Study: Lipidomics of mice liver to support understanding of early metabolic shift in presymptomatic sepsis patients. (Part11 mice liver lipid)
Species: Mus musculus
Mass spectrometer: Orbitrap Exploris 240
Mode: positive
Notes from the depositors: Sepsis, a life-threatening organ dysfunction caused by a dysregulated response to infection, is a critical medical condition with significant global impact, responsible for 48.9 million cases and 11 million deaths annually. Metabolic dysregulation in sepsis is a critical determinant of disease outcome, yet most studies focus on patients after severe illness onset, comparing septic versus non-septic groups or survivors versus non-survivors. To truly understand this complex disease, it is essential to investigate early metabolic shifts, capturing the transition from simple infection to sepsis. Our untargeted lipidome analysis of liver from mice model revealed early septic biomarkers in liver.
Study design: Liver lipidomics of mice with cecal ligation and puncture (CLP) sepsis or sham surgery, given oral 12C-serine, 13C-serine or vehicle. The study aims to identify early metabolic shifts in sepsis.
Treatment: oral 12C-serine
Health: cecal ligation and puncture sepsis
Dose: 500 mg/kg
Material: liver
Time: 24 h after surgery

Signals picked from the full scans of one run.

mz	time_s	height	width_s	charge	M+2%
661.560	553	1.9e5	10	1	-
674.571	553	1.7e5	11	1	-
1216.752	555	2.0e5	7	-	-
288.922	556	2.7e5	15	-	-
581.455	556	2.2e5	8	1	-
1215.748	557	3.0e5	7	-	-
239.149	558	1.7e5	16	-	-
389.397	559	3.5e5	99	-	-
1194.816	559	2.7e5	7	1	-
561.448	559	2.3e5	7	-	-
836.508	560	1.9e5	5	-	-
920.560	560	1.6e5	4	-	-
793.556	560	4.5e5	8	-	-
766.538	560	2.4e5	3	-	-
974.496	561	3.2e5	5	-	-
776.558	561	3.0e5	6	-	-
687.497	562	1.6e6	16	-	-
703.468	562	1.5e6	16	1	-
819.638	562	3.8e5	5	-	-
470.368	562	2.1e5	4	-	-
792.555	562	8.7e5	11	-	-
840.527	562	8.1e5	15	-	-
726.539	562	4.9e5	5	-	-
801.544	563	8.5e5	6	-	-
880.533	563	7.9e5	14	-	-
829.558	563	6.7e5	10	-	-
732.545	563	3.8e5	3	-	-
438.379	563	2.6e5	7	-	-
1201.344	564	9.4e5	9	-	-
980.513	564	5.1e5	5	-	-
711.576	564	3.7e5	6	-	-
916.548	564	1.6e6	14	1	45
1448.077	564	9.3e5	9	-	-
815.561	564	8.1e5	10	2	-
1224.828	564	6.9e5	9	2	-
842.527	564	5.6e5	14	-	-
846.542	564	5.2e5	14	-	-
994.526	564	4.4e5	7	-	-
700.526	564	4.1e5	7	-	-
813.550	565	1.6e6	11	2	-
833.673	565	9.6e5	12	1	-
757.622	565	6.9e5	11	-	-
828.552	565	6.4e5	12	-	-
1200.347	565	6.0e5	4	2	-
1202.820	565	5.2e5	7	-	-
834.510	565	5.0e5	14	-	-
783.523	565	4.0e5	14	-	-
1187.355	566	1.0e6	10	-	-
1193.342	566	9.8e5	9	2	-
1201.828	566	9.8e5	7	2	-
847.545	566	9.5e5	11	-	-
1161.354	566	8.8e5	8	-	-
1228.335	566	8.6e5	8	-	-
781.063	566	8.6e5	9	-	-
1227.333	566	6.5e5	4	-	-
841.528	566	5.4e5	11	-	-
1161.861	566	4.8e5	8	-	-
851.557	566	1.6e6	13	-	-
1162.354	566	1.6e6	9	2	-
912.527	566	1.1e6	16	-	-
814.554	566	9.8e5	9	-	-
1447.073	566	7.8e5	11	-	-
1224.329	566	7.6e5	5	1	-
790.556	566	6.4e5	11	-	-
1189.321	566	4.9e5	3	-	-
822.594	566	4.0e5	11	-	-
399.770	567	1.4e6	11	2	-
1209.349	567	7.6e5	8	2	-
881.538	567	7.0e5	12	-	-
1219.829	567	5.5e5	7	-	-
227.448	567	4.9e5	10	-	-
878.528	567	4.9e5	9	-	-
822.049	567	4.3e5	8	-	-
758.621	567	4.1e5	8	-	-
684.546	568	8.4e5	8	-	-
1163.863	568	8.0e5	7	-	-
762.680	568	7.1e5	7	-	-
763.640	568	5.2e5	11	-	-
818.640	568	5.1e5	16	-	-
1217.338	568	4.4e5	7	-	-
974.499	568	4.4e5	7	-	-
227.452	568	4.0e5	10	-	-
798.599	568	1.6e6	10	1	24
1159.349	568	1.5e6	9	-	-
1160.853	568	9.7e5	9	-	-
848.047	568	9.3e5	11	-	-
784.639	568	6.4e5	13	-	-
1227.839	568	5.9e5	8	-	-
820.586	569	1.3e6	10	-	-
785.580	569	1.2e6	13	-	-
944.539	569	1.2e6	13	1	-
919.555	569	6.3e5	12	-	-
1210.354	569	5.9e5	3	-	-
980.514	569	4.4e5	6	-	-
926.252	569	4.4e5	9	-	-
1223.826	569	3.8e5	4	-	-
861.521	569	3.5e5	5	-	-
482.405	569	3.0e5	9	-	-
867.541	570	7.8e5	16	-	-
913.527	570	7.3e5	13	-	-
852.565	570	4.3e5	5	-	-
688.498	570	7.4e5	17	-	-
710.573	570	7.0e5	18	-	-
613.184	570	4.7e5	8	-	-
783.636	571	1.4e6	12	-	-
846.307	571	3.4e5	5	-	-
464.748	571	3.2e5	6	-	-
283.175	571	2.0e5	5	-	-
896.183	572	8.7e5	10	-	-
823.276	572	5.0e5	7	-	-
785.643	572	2.1e5	3	-	-
806.071	572	2.7e5	3	-	-
572.437	573	1.6e5	4	-	-
895.184	574	1.0e6	9	-	-
304.300	574	2.2e5	7	-	-
616.464	574	2.0e5	5	-	-
528.411	574	1.8e5	5	-	-
1320.080	576	5.4e5	8	1	51
663.495	576	4.1e5	7	-	-
282.905	576	3.1e5	4	-	-
596.573	576	2.7e5	3	-	-
371.241	576	6.0e5	7	-	-
587.464	576	4.8e5	7	1	-
679.471	576	3.9e5	7	-	-
603.440	576	3.8e5	5	1	-
583.579	576	2.4e5	3	-	-
331.248	576	1.9e5	7	-	-
1098.011	577	1.4e6	5	1	-
597.594	577	4.4e5	6	-	-
214.918	577	2.2e5	7	-	-
797.084	577	5.0e5	6	-	-
228.105	577	2.8e5	9	-	-
242.121	577	2.2e5	9	-	-
967.567	578	3.6e5	5	-	-
633.528	578	3.3e5	8	-	-
900.570	579	8.5e5	15	-	-
526.432	579	2.6e5	10	-	-
806.570	579	6.8e5	13	-	-
756.551	579	6.6e5	7	-	-
868.654	579	3.5e5	4	-	-
1370.095	580	1.4e6	7	1	46
808.079	580	4.2e5	9	-	-
424.778	581	9.1e5	8	2	-
1237.351	581	6.7e5	5	-	-
869.652	581	4.3e5	5	-	-
1225.847	581	1.1e6	5	-	-
1228.853	581	1.1e6	8	-	-
202.647	581	6.1e5	10	-	-
901.575	581	5.2e5	14	-	-
899.495	581	4.6e5	6	-	-
583.514	581	4.4e5	3	-	-
865.639	582	1.4e6	10	1	-
821.594	582	1.4e6	10	2	-
894.556	582	1.1e6	15	1	-
820.548	582	1.1e6	8	2	-
632.524	582	9.4e5	8	-	-
1216.825	582	8.3e5	7	-	-
1226.356	582	8.2e5	7	-	-
1226.877	582	8.0e5	9	-	-
770.605	582	7.1e5	11	-	-
1260.880	582	5.5e5	9	-	-
1217.330	582	4.7e5	10	-	-
202.898	582	3.7e5	8	-	-
830.502	583	1.7e6	10	1	18
202.653	583	1.1e6	9	-	-
829.575	583	8.5e5	10	2	-
1236.841	583	7.7e5	8	-	-
807.572	583	6.5e5	15	-	-
227.452	583	3.2e5	8	-	-
833.086	583	1.5e6	9	-	-
202.904	583	5.8e5	10	-	-
833.534	583	4.0e5	4	-	-
203.086	584	1.4e6	11	-	-
810.785	584	7.6e5	8	-	-
651.532	584	6.4e5	10	-	-
786.505	584	6.1e5	13	-	-
815.614	584	5.7e5	11	-	-
1261.380	584	5.5e5	10	-	-
883.686	584	4.3e5	12	-	-
876.503	585	8.1e5	12	1	-
832.045	585	5.0e5	12	-	-
890.539	585	4.9e5	12	-	-
468.389	585	2.8e5	12	-	-
819.572	586	1.2e6	9	1	-
824.555	586	1.2e6	14	1	-
898.491	586	6.9e5	12	-	-
966.560	586	6.7e5	14	1	-
836.514	586	6.4e5	16	1	-
1236.337	586	3.8e5	4	-	-
860.606	586	2.9e5	7	-	-
962.539	587	4.1e5	7	-	-
874.571	587	5.6e5	5	-	-
716.525	587	4.6e5	3	-	-
951.253	587	2.9e5	7	-	-
860.523	587	2.7e5	4	-	-
361.366	587	2.1e5	14	-	-
834.219	588	1.3e6	9	-	-
835.221	588	1.1e6	8	-	-
836.219	588	1.0e6	8	1	23
952.248	588	3.1e5	7	-	-
484.384	588	2.6e5	4	-	-
994.559	589	4.5e5	15	1	-
936.231	589	3.4e5	7	-	-
916.549	589	2.6e5	3	-	-
878.578	589	2.3e5	5	-	-
869.653	589	2.3e5	5	-	-
222.113	589	2.1e5	13	-	-
890.280	589	1.7e5	4	-	-
922.217	589	1.2e6	7	1	58
893.546	589	2.7e5	4	-	-
875.574	589	2.6e5	5	-	-
963.542	589	1.9e5	5	-	-
950.247	590	3.9e5	8	-	-
300.144	591	4.7e5	21	-	-
679.471	591	3.1e5	6	-	-
658.540	591	3.0e5	9	1	-
937.235	591	2.7e5	6	1	55
236.168	591	2.5e5	8	-	-
547.472	591	1.6e5	6	-	-
653.453	591	1.5e5	6	-	-
388.254	591	1.5e5	11	-	-
245.100	591	1.4e5	12	-	-
588.469	591	1.1e6	9	1	-
1044.202	591	1.4e5	10	-	-
582.509	592	1.8e6	11	1	9
610.541	592	9.0e5	8	1	10
350.893	592	2.1e5	13	-	-
663.494	593	3.0e5	9	1	-
686.572	593	1.7e5	6	1	-
1045.203	593	1.5e5	8	-	-
624.557	594	3.4e5	9	1	-
282.905	596	2.8e5	13	-	-
288.922	596	2.5e5	11	-	-
214.918	596	2.3e5	12	-	-
862.633	599	3.5e5	11	1	-
709.514	599	5.2e5	7	1	-
848.615	600	5.8e5	11	1	-
722.529	600	4.3e5	8	-	-
738.549	600	3.7e5	6	-	-
224.128	601	1.0e6	147	-	-
844.651	601	5.9e5	17	1	-
371.101	601	3.0e5	3	-	-
526.432	601	2.8e5	16	-	-
942.559	601	1.2e6	16	-	-
970.555	601	9.5e5	16	-	-
945.577	601	7.8e5	2	-	-
893.560	602	8.4e5	4	-	-
892.546	603	7.0e5	5	-	-
860.523	603	5.5e5	5	-	-
1226.380	603	1.2e6	10	-	-
791.615	603	8.2e5	9	-	-
848.557	603	7.0e5	6	-	-
1239.362	603	6.2e5	10	-	-
1228.847	603	4.9e5	5	-	-
944.565	603	4.8e5	7	-	-
1233.365	604	1.5e6	10	-	-
842.083	604	7.3e5	5	-	-
971.560	604	6.6e5	7	-	-
874.066	604	4.9e5	5	-	-
871.560	605	1.7e6	14	-	-
859.691	605	1.0e6	12	1	-
854.577	605	5.9e5	7	-	-
1239.870	605	1.1e6	9	2	-
866.544	605	9.8e5	16	-	-
1263.351	605	9.4e5	7	-	-
985.233	605	6.2e5	7	-	-
1192.389	606	1.3e6	7	-	-
1232.364	606	1.3e6	10	2	-
807.578	606	1.1e6	9	-	-
874.571	606	1.1e6	11	-	-
1248.876	606	9.9e5	9	2	-
787.453	606	9.7e5	6	-	-
1266.354	606	8.8e5	7	-	-
818.608	606	7.5e5	6	-	-
1214.884	606	7.1e5	7	-	-
1069.108	606	6.5e5	7	-	-
227.451	606	5.1e5	8	-	-
839.570	606	1.7e6	10	2	-
907.557	606	8.3e5	12	-	-
906.548	606	7.6e5	13	-	-
872.559	606	7.6e5	14	-	-
227.449	606	7.0e5	12	-	-
412.778	607	1.7e6	14	2	-
938.538	607	1.5e6	16	-	-
799.092	607	1.3e6	8	-	-
788.532	607	1.1e6	10	-	-
1233.869	607	8.7e5	10	-	-
943.564	607	7.8e5	11	-	-
1241.859	607	7.8e5	10	-	-
1263.855	608	1.1e6	9	-	-
1261.853	608	7.0e5	7	-	-
787.752	608	8.8e5	8	-	-
873.560	608	8.1e5	12	-	-
832.580	608	7.3e5	7	-	-
984.234	608	7.1e5	8	-	-
1266.857	608	6.8e5	11	-	-
986.234	608	6.4e5	10	-	-
477.756	608	5.9e5	6	-	-
841.581	608	5.9e5	8	2	-
815.622	609	1.1e6	12	-	-
860.522	609	5.9e5	7	-	-
835.058	609	3.4e5	5	-	-
855.574	610	8.7e5	10	-	-
939.541	610	6.6e5	15	-	-
892.546	610	5.7e5	8	-	-
971.560	610	5.0e5	7	-	-
893.560	611	7.2e5	7	-	-
740.517	611	6.9e5	12	-	-
945.574	611	5.0e5	5	-	-
850.572	611	4.7e5	5	-	-
1449.090	611	4.3e5	5	-	-
1399.071	612	1.7e6	7	1	35
835.605	612	1.2e6	12	-	-
1006.529	612	3.4e5	7	-	-
944.565	612	4.2e5	5	-	-
854.575	612	3.6e5	7	-	-
845.653	612	3.2e5	5	-	-
337.274	612	2.9e5	9	-	-
592.503	612	2.3e5	7	-	-
225.132	613	1.6e5	12	-	-
610.185	614	1.8e5	4	-	-
686.572	614	1.2e6	9	1	15
222.113	614	2.7e5	9	-	-
1001.511	614	1.9e5	3	-	-
713.514	614	1.8e5	4	-	-
523.450	614	1.8e5	5	-	-
573.488	615	5.3e5	9	-	-
611.535	615	2.7e5	7	-	-
665.591	615	1.5e5	7	-	-
1203.972	616	9.0e5	8	1	40
1044.201	616	7.1e5	11	1	89
700.587	616	4.6e5	11	1	-
622.540	616	2.0e5	7	-	-
1254.993	616	2.0e5	5	-	-
650.572	616	1.6e6	10	1	11
1102.264	616	2.2e5	5	1	-
468.389	616	2.1e5	13	-	-
635.537	616	1.6e5	9	-	-
245.100	617	1.7e5	10	-	-
664.586	618	3.0e5	9	-	-
288.922	618	2.8e5	8	-	-
214.918	618	2.4e5	8	-	-
238.099	618	2.3e5	15	-	-
350.893	618	2.0e5	9	-	-
282.905	618	2.7e5	11	-	-
649.553	618	1.7e5	5	-	-
653.453	620	3.0e5	8	-	-
637.481	622	4.4e5	8	1	-
802.283	622	1.8e5	5	-	-
862.250	622	9.3e5	12	1	71
712.586	622	6.4e5	13	1	-
880.505	622	3.0e5	3	-	-
877.269	622	2.8e5	5	1	-
942.477	622	2.8e5	19	-	-
876.494	622	1.7e5	5	-	-
654.457	622	1.4e5	5	-	-
632.525	623	4.7e5	8	1	-
236.168	623	3.3e5	12	-	-
368.425	623	1.9e5	11	-	-
910.486	623	1.9e5	5	-	-
537.536	623	1.7e5	5	-	-
554.175	623	1.5e5	7	-	-
689.513	624	1.3e6	12	1	-
817.191	624	9.0e5	9	-	-
371.241	624	8.1e5	14	-	-
904.471	624	3.1e5	5	-	-
508.582	624	2.9e5	8	-	-
814.526	624	2.4e5	6	-	-
870.601	624	1.9e5	3	-	-
796.546	624	1.8e5	5	-	-
705.486	624	1.3e6	12	-	-
842.475	624	3.9e5	15	-	-
876.266	624	3.6e5	9	-	-
798.599	624	3.5e5	4	-	-
828.492	624	2.9e5	14	-	-
906.506	624	2.9e5	5	-	-
556.442	624	2.4e5	7	-	-
838.522	624	2.1e5	7	-	-
875.493	625	6.6e5	16	-	-
716.524	625	2.0e5	5	-	-
718.575	625	1.4e6	9	1	-
782.566	625	9.3e5	13	1	-
788.532	625	7.4e5	12	-	-
1182.292	625	7.0e5	9	1	-
818.194	625	6.0e5	10	1	56
936.460	625	4.2e5	17	1	-
228.105	625	2.1e5	14	-	-
565.352	625	1.8e5	6	-	-
758.571	626	1.7e6	13	1	-
745.621	626	1.5e6	9	1	19
1059.348	626	6.1e5	10	-	-
1193.784	626	5.5e5	7	2	-
806.569	626	5.0e5	13	-	-
403.754	626	3.3e5	15	-	-
854.515	626	2.7e5	5	-	-
1171.300	627	9.7e5	8	2	-
784.585	627	5.8e5	14	-	-
776.605	627	3.4e5	11	-	-
355.070	627	2.6e5	5	-	-
268.978	627	2.4e5	8	-	-
